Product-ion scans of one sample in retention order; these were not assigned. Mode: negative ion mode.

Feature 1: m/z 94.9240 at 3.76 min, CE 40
| m/z | rel. int. |
|---|---|
| 78.958 | 999 |
| 94.924 | 410 |
| 79.956 | 111 |

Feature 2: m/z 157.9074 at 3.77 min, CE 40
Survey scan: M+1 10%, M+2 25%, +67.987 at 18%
| m/z | rel. int. |
|---|---|
| 130.983 | 999 |
| 102.988 | 325 |
| 86.993 | 210 |
| 114.988 | 202 |
| 61.987 | 197 |
| 157.907 | 132 |
| 70.998 | 105 |
| 125.872 | 69 |
| 131.984 | 69 |

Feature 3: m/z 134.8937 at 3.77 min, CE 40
| m/z | rel. int. |
|---|---|
| 134.893 | 999 |
| 92.024 | 273 |
| 92.012 | 37 |
| 99.925 | 29 |
| 65.013 | 20 |

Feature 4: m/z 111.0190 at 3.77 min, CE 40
| m/z | rel. int. |
|---|---|
| 111.019 | 999 |
| 92.886 | 186 |
| 95.214 | 165 |
| 59.877 | 151 |

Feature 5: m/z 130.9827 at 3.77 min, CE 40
| m/z | rel. int. |
|---|---|
| 102.987 | 999 |
| 115.919 | 436 |
| 104.985 | 219 |
| 68.956 | 189 |

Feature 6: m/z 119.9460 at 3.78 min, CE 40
| m/z | rel. int. |
|---|---|
| 61.987 | 999 |
| 92.958 | 599 |
| 76.964 | 92 |

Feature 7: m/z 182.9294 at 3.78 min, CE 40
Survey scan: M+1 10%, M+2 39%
| m/z | rel. int. |
|---|---|
| 61.987 | 999 |
| 182.929 | 524 |
| 146.969 | 71 |

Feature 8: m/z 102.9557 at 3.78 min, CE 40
| m/z | rel. int. |
|---|---|
| 67.394 | 999 |
| 50.465 | 979 |
| 83.683 | 888 |

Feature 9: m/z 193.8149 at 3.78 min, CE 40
| m/z | rel. int. |
|---|---|
| 160.841 | 999 |
| 158.846 | 112 |
| 193.815 | 45 |

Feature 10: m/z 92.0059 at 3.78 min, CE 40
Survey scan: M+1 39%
| m/z | rel. int. |
|---|---|
| 76.103 | 999 |
| 68.443 | 921 |
| 66.953 | 814 |
| 80.769 | 761 |

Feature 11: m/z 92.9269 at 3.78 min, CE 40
| m/z | rel. int. |
|---|---|
| 92.927 | 999 |
| 69.267 | 74 |
| 70.694 | 74 |

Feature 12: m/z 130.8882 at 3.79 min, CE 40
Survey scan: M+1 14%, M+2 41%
| m/z | rel. int. |
|---|---|
| 130.888 | 999 |
| 102.987 | 115 |

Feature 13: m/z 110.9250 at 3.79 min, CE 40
| m/z | rel. int. |
|---|---|
| 110.925 | 999 |
| 102.918 | 144 |
| 51.125 | 139 |

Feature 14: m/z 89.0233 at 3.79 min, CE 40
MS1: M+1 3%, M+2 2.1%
| m/z | rel. int. |
|---|---|
| 89.023 | 999 |
| 71.013 | 21 |
| 87.008 | 18 |

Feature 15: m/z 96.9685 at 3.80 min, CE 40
| m/z | rel. int. |
|---|---|
| 78.958 | 999 |
| 79.956 | 93 |

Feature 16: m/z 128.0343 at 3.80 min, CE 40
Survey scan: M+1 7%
| m/z | rel. int. |
|---|---|
| 128.035 | 999 |
| 80.127 | 128 |
| 113.052 | 124 |
| 69.556 | 119 |
| 83.172 | 102 |

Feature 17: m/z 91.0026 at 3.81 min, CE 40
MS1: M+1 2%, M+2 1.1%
| m/z | rel. int. |
|---|---|
| 90.932 | 999 |

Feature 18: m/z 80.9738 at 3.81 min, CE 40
| m/z | rel. int. |
|---|---|
| 54.055 | 999 |
| 50.012 | 963 |
| 59.908 | 917 |

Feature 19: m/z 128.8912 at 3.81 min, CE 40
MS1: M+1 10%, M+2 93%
| m/z | rel. int. |
|---|---|
| 128.891 | 999 |
| 102.988 | 72 |
| 114.383 | 27 |

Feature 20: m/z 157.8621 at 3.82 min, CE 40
| m/z | rel. int. |
|---|---|
| 130.983 | 999 |
| 102.988 | 312 |
| 86.993 | 201 |
| 61.987 | 199 |
| 114.988 | 192 |
| 157.863 | 119 |
| 70.998 | 109 |
| 131.984 | 73 |
| 125.872 | 72 |

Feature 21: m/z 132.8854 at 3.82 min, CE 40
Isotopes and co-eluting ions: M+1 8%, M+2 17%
| m/z | rel. int. |
|---|---|
| 132.886 | 999 |
| 92.024 | 329 |
| 115.920 | 149 |

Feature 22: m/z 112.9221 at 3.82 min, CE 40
| m/z | rel. int. |
|---|---|
| 112.922 | 999 |
| 102.988 | 314 |
| 97.931 | 188 |
| 58.923 | 179 |

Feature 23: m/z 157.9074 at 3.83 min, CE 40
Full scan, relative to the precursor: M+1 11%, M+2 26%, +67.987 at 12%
| m/z | rel. int. |
|---|---|
| 130.983 | 999 |
| 102.988 | 316 |
| 61.987 | 194 |
| 114.988 | 188 |
| 86.993 | 178 |
| 157.907 | 155 |
| 70.998 | 119 |
| 125.872 | 71 |
| 131.984 | 61 |

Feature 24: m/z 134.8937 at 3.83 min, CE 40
| m/z | rel. int. |
|---|---|
| 134.893 | 999 |
| 92.024 | 357 |
| 99.925 | 51 |

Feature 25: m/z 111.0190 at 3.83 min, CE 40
| m/z | rel. int. |
|---|---|
| 111.019 | 999 |
| 77.532 | 153 |
| 68.995 | 146 |

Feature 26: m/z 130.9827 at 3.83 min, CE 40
| m/z | rel. int. |
|---|---|
| 102.988 | 999 |
| 115.920 | 582 |
| 66.911 | 261 |

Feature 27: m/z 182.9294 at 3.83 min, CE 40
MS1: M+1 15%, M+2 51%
| m/z | rel. int. |
|---|---|
| 61.987 | 999 |
| 182.929 | 477 |
| 146.969 | 62 |

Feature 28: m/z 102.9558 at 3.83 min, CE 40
| m/z | rel. int. |
|---|---|
| 92.959 | 999 |
| 74.993 | 769 |
| 55.504 | 602 |
| 59.649 | 589 |
| 58.384 | 579 |

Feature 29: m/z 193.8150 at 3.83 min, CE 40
| m/z | rel. int. |
|---|---|
| 160.841 | 999 |
| 158.846 | 97 |

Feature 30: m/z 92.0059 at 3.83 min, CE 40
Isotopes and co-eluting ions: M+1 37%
| m/z | rel. int. |
|---|---|
| 89.928 | 999 |
| 75.989 | 900 |
| 70.074 | 846 |
| 72.905 | 809 |
| 62.086 | 716 |
| 62.008 | 700 |
| 77.012 | 695 |
| 80.058 | 695 |

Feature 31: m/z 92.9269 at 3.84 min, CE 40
| m/z | rel. int. |
|---|---|
| 92.927 | 999 |

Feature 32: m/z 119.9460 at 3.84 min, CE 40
| m/z | rel. int. |
|---|---|
| 61.987 | 999 |
| 92.959 | 563 |
| 76.964 | 102 |
| 50.057 | 82 |

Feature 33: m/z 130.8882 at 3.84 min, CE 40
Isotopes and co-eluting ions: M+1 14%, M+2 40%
| m/z | rel. int. |
|---|---|
| 130.888 | 999 |
| 102.988 | 115 |

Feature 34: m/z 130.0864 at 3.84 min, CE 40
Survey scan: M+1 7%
| m/z | rel. int. |
|---|---|
| 130.086 | 999 |
| 102.987 | 316 |

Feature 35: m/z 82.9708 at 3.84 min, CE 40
| m/z | rel. int. |
|---|---|
| 68.991 | 999 |
| 63.010 | 955 |
| 54.062 | 934 |
| 80.050 | 930 |
| 80.094 | 900 |
| 80.065 | 767 |

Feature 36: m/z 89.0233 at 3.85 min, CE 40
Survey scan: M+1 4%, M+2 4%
| m/z | rel. int. |
|---|---|
| 89.023 | 999 |
| 71.013 | 29 |
| 87.008 | 22 |

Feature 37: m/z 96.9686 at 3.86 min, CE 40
| m/z | rel. int. |
|---|---|
| 78.958 | 999 |
| 79.956 | 101 |

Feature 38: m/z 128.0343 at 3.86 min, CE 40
| m/z | rel. int. |
|---|---|
| 128.034 | 999 |
| 61.987 | 133 |
| 75.589 | 128 |
| 95.242 | 122 |

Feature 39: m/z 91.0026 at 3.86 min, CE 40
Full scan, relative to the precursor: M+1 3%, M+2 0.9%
| m/z | rel. int. |
|---|---|
| 89.161 | 999 |

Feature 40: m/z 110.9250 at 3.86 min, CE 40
| m/z | rel. int. |
|---|---|
| 110.925 | 999 |
| 111.019 | 669 |

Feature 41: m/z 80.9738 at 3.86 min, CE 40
| m/z | rel. int. |
|---|---|
| 72.565 | 999 |
| 56.796 | 991 |
| 75.425 | 976 |

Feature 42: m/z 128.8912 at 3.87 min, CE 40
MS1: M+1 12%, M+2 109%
| m/z | rel. int. |
|---|---|
| 128.891 | 999 |
| 102.988 | 63 |
| 73.034 | 25 |

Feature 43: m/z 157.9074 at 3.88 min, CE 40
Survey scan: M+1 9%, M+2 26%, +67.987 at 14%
| m/z | rel. int. |
|---|---|
| 130.983 | 999 |
| 102.988 | 314 |
| 61.987 | 206 |
| 114.988 | 189 |
| 86.993 | 187 |
| 157.907 | 156 |
| 70.998 | 98 |
| 125.872 | 73 |
| 131.984 | 51 |

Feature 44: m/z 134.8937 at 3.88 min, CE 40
| m/z | rel. int. |
|---|---|
| 134.893 | 999 |
| 92.024 | 243 |
| 99.924 | 36 |
| 93.103 | 24 |

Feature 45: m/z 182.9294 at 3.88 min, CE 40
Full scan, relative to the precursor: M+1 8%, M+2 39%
| m/z | rel. int. |
|---|---|
| 61.987 | 999 |
| 182.929 | 497 |

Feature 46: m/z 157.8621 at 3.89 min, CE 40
| m/z | rel. int. |
|---|---|
| 130.983 | 999 |
| 102.988 | 323 |
| 61.987 | 232 |
| 86.993 | 195 |
| 114.988 | 191 |
| 157.862 | 128 |
| 70.998 | 118 |
| 131.984 | 79 |
| 125.872 | 69 |

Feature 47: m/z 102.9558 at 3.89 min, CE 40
| m/z | rel. int. |
|---|---|
| 92.959 | 999 |
| 74.992 | 948 |
| 60.322 | 711 |

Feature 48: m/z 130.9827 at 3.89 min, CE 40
| m/z | rel. int. |
|---|---|
| 102.988 | 999 |
| 59.012 | 405 |
| 115.920 | 263 |
| 103.988 | 229 |

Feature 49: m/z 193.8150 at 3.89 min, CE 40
| m/z | rel. int. |
|---|---|
| 160.841 | 999 |
| 158.846 | 101 |

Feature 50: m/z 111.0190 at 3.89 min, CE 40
| m/z | rel. int. |
|---|---|
| 111.019 | 999 |
| 65.071 | 139 |
| 75.759 | 135 |
| 51.132 | 129 |
| 85.522 | 120 |

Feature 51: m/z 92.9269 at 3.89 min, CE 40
| m/z | rel. int. |
|---|---|
| 92.927 | 999 |
| 76.882 | 71 |

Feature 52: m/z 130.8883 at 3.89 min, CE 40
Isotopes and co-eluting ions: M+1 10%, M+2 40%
| m/z | rel. int. |
|---|---|
| 130.888 | 999 |
| 102.987 | 80 |
| 59.013 | 24 |
| 54.970 | 23 |
| 115.920 | 22 |

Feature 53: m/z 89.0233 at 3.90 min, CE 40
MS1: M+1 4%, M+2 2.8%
| m/z | rel. int. |
|---|---|
| 89.023 | 999 |
| 71.013 | 26 |
| 87.007 | 23 |
| 68.958 | 7 |

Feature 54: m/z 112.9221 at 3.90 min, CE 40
| m/z | rel. int. |
|---|---|
| 112.922 | 999 |
| 102.987 | 316 |
| 80.068 | 193 |
| 64.252 | 189 |

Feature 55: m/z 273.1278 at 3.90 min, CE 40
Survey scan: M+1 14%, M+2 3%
| m/z | rel. int. |
|---|---|
| 158.978 | 999 |
| 130.983 | 607 |
| 114.988 | 230 |
| 273.127 | 155 |
| 159.979 | 154 |
| 157.908 | 93 |
| 86.993 | 87 |
| 132.981 | 81 |
| 70.998 | 76 |
| 160.977 | 73 |
| 159.905 | 66 |
| 102.988 | 61 |
| 131.984 | 59 |
| 131.005 | 54 |
| 61.987 | 53 |
| 158.909 | 43 |

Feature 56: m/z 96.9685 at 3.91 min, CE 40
| m/z | rel. int. |
|---|---|
| 78.958 | 999 |
| 79.956 | 117 |

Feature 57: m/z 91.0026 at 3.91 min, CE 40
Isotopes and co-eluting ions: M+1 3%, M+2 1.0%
| m/z | rel. int. |
|---|---|
| 55.720 | 999 |
| 61.865 | 945 |

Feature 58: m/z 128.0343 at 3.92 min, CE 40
| m/z | rel. int. |
|---|---|
| 128.034 | 999 |
| 61.988 | 118 |
| 54.906 | 115 |
| 53.961 | 112 |
| 89.902 | 108 |

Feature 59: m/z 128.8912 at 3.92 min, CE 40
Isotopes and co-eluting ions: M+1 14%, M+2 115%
| m/z | rel. int. |
|---|---|
| 128.891 | 999 |
| 102.988 | 69 |
| 71.817 | 19 |

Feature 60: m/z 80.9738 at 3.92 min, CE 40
| m/z | rel. int. |
|---|---|
| 77.785 | 999 |
| 74.772 | 986 |
| 57.226 | 972 |
| 62.110 | 970 |
| 65.388 | 959 |
| 59.579 | 931 |
| 54.152 | 929 |
| 77.463 | 924 |
| 70.626 | 923 |
| 71.422 | 913 |
| 51.743 | 906 |
| 73.731 | 903 |
| 55.486 | 872 |
| 51.119 | 871 |
| 50.755 | 869 |
| 56.936 | 836 |
| 57.354 | 830 |
| 53.901 | 743 |

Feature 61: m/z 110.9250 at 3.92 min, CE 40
| m/z | rel. int. |
|---|---|
| 110.925 | 999 |
| 99.818 | 130 |

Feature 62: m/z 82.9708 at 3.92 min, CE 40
| m/z | rel. int. |
|---|---|
| 76.082 | 999 |
| 60.914 | 974 |
| 63.886 | 919 |
| 77.096 | 785 |
| 62.919 | 718 |

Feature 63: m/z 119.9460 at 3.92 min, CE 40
| m/z | rel. int. |
|---|---|
| 61.987 | 999 |
| 92.959 | 559 |
| 76.964 | 110 |

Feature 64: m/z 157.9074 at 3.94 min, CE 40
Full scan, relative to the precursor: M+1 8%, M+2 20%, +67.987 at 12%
| m/z | rel. int. |
|---|---|
| 130.983 | 999 |
| 102.988 | 340 |
| 61.987 | 239 |
| 114.988 | 216 |
| 86.993 | 206 |
| 157.907 | 192 |
| 70.998 | 115 |
| 97.065 | 96 |
| 125.872 | 73 |
| 131.983 | 66 |

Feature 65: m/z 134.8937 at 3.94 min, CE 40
| m/z | rel. int. |
|---|---|
| 134.894 | 999 |
| 92.024 | 332 |
| 99.924 | 31 |
| 65.013 | 25 |
| 64.081 | 25 |

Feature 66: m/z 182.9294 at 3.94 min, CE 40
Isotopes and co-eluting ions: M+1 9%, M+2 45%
| m/z | rel. int. |
|---|---|
| 61.987 | 999 |
| 182.929 | 489 |
| 146.969 | 63 |

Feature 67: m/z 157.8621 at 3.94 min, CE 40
| m/z | rel. int. |
|---|---|
| 130.983 | 999 |
| 102.988 | 313 |
| 61.987 | 243 |
| 114.988 | 190 |
| 86.993 | 186 |
| 97.065 | 117 |
| 157.863 | 113 |
| 70.998 | 111 |
| 125.872 | 79 |
| 131.984 | 63 |

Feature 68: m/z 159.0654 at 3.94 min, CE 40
| m/z | rel. int. |
|---|---|
| 130.983 | 999 |
| 102.988 | 328 |
| 86.993 | 197 |
| 114.988 | 172 |
| 131.984 | 150 |
| 97.065 | 117 |
| 132.980 | 101 |
| 70.998 | 97 |
| 159.066 | 79 |
| 61.987 | 59 |

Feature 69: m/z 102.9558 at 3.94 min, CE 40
| m/z | rel. int. |
|---|---|
| 92.960 | 999 |
| 74.993 | 862 |
| 50.651 | 559 |
| 70.675 | 541 |
| 61.645 | 511 |

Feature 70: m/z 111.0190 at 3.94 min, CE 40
| m/z | rel. int. |
|---|---|
| 111.018 | 999 |
| 51.430 | 235 |

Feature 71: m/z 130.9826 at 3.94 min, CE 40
| m/z | rel. int. |
|---|---|
| 102.988 | 999 |
| 115.919 | 486 |
| 86.992 | 259 |

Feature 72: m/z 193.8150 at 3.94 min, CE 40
| m/z | rel. int. |
|---|---|
| 160.841 | 999 |
| 158.846 | 100 |
| 193.816 | 43 |

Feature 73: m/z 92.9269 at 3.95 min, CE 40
| m/z | rel. int. |
|---|---|
| 92.927 | 999 |

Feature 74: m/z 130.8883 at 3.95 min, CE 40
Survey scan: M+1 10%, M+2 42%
| m/z | rel. int. |
|---|---|
| 130.888 | 999 |
| 102.989 | 108 |
| 115.921 | 28 |
| 80.991 | 22 |
| 107.875 | 20 |
| 103.002 | 19 |

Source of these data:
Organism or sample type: Homo sapiens
Mass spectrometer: Thermo Q Exactive HF-X Orbitrap
This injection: strain: SNU-668 Erastin-resistant; material: gastric cancer cells; genotype: ESRP1 knockdown (shRNA); method: negative ion mode; chromatography: Reversed phase; ACQUITY UPLC HSS T3 (100 x 2.1 mm, 1.8 µm); sample source: siESRP1_5
Project: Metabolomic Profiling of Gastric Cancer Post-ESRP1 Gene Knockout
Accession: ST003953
